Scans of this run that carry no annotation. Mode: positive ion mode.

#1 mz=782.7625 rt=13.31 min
[724.597,1000]|[102.129,491]|[381.396,455]|[681.622,418]|[665.591,357]|[646.638,333]|[645.656,278]|[681.651,247]|[645.635,241]|[683.654,229]|[665.647,225]|[663.630,169]|[726.611,157]|[647.631,148]|[364.361,111]|[384.339,86]|[723.591,78]|[114.131,62]|[100.118,44]

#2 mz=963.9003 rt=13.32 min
[963.895,1000]|[645.625,830]|[663.641,251]|[945.888,215]|[381.382,77]

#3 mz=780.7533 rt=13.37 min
[645.628,1000]|[681.649,903]|[723.600,353]|[381.386,206]|[663.639,186]|[645.664,135]|[364.359,55]|[780.756,44]

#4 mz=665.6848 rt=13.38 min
[647.642,1000]|[383.401,223]|[381.386,218]|[384.325,69]|[100.112,67]|[364.354,62]|[366.376,58]|[648.652,40]

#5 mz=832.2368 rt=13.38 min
[832.241,1000]|[355.071,851]|[638.620,278]|[383.405,269]|[415.035,161]|[503.125,139]|[281.054,127]|[665.589,124]|[221.086,107]|[281.043,98]|[429.091,85]|[647.633,70]|[381.387,67]|[429.101,57]|[647.678,52]|[326.961,50]|[266.999,45]|[73.049,44]|[100.113,34]

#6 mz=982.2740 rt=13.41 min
[982.278,1000]|[281.049,154]|[431.083,94]|[505.099,84]|[965.872,73]|[282.052,71]|[665.580,68]|[356.073,65]|[341.017,63]|[221.086,60]|[417.028,57]|[430.095,52]|[429.089,48]|[666.595,48]|[355.071,47]|[401.350,47]|[207.035,45]|[503.104,42]|[357.069,35]|[723.589,34]|[681.611,33]|[147.065,30]

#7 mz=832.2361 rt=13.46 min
[832.234,1000]|[355.070,814]|[281.050,262]|[341.016,240]|[503.102,219]|[221.085,177]|[429.097,116]|[620.632,103]|[577.115,99]|[638.616,90]|[489.056,78]|[663.575,76]|[207.029,72]|[73.052,66]|[147.066,64]|[665.585,61]|[295.102,51]|[747.298,48]|[267.004,48]|[706.656,47]|[371.109,46]|[195.040,41]

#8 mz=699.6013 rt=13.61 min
[663.593,1000]|[681.606,667]|[384.320,550]|[663.564,460]|[699.596,456]|[400.368,370]|[382.309,324]|[399.340,306]|[401.366,281]|[399.321,178]|[395.178,152]|[681.580,150]|[681.650,150]|[365.284,146]|[355.299,144]|[401.346,141]|[665.589,132]|[664.576,132]|[663.630,131]|[117.071,124]|[384.341,100]|[620.546,95]

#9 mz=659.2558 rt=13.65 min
[659.258,1000]|[641.587,297]|[642.602,226]|[403.368,179]|[359.315,176]|[386.334,115]|[360.325,115]|[387.346,96]|[641.617,72]|[376.345,63]|[358.305,61]|[395.187,48]|[105.070,48]|[516.213,37]|[386.351,36]|[642.354,31]|[602.219,30]|[404.363,24]|[227.194,21]|[295.273,21]|[385.329,20]|[529.189,19]

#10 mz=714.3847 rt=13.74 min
[386.339,1000]|[669.621,659]|[696.657,317]|[403.368,305]|[696.627,263]|[163.075,250]|[414.370,238]|[697.655,179]|[415.377,175]|[431.398,143]|[105.071,132]|[133.065,110]|[697.676,101]|[325.145,88]|[145.067,82]|[661.304,79]|[107.049,75]|[384.329,74]|[669.669,67]|[697.617,62]|[189.091,62]|[432.408,57]

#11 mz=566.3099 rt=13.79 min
[163.075,1000]|[566.309,914]|[107.051,550]|[145.063,498]|[133.065,494]|[147.081,466]|[395.201,294]|[105.072,288]|[189.092,244]|[395.187,235]|[531.267,204]|[498.200,198]|[177.090,197]|[194.115,185]|[171.084,174]|[131.106,169]|[310.306,156]|[277.113,148]|[121.065,130]|[304.271,103]|[133.053,102]|[77.040,78]

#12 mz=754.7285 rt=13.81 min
[681.649,1000]|[645.628,874]|[381.386,177]|[663.630,164]|[663.653,96]|[364.359,67]

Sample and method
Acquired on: TripleTOF 5600
Method: positive mode, TripleTOF 5600
Run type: pooled QC
Title: Nitrogen deposition soil samples
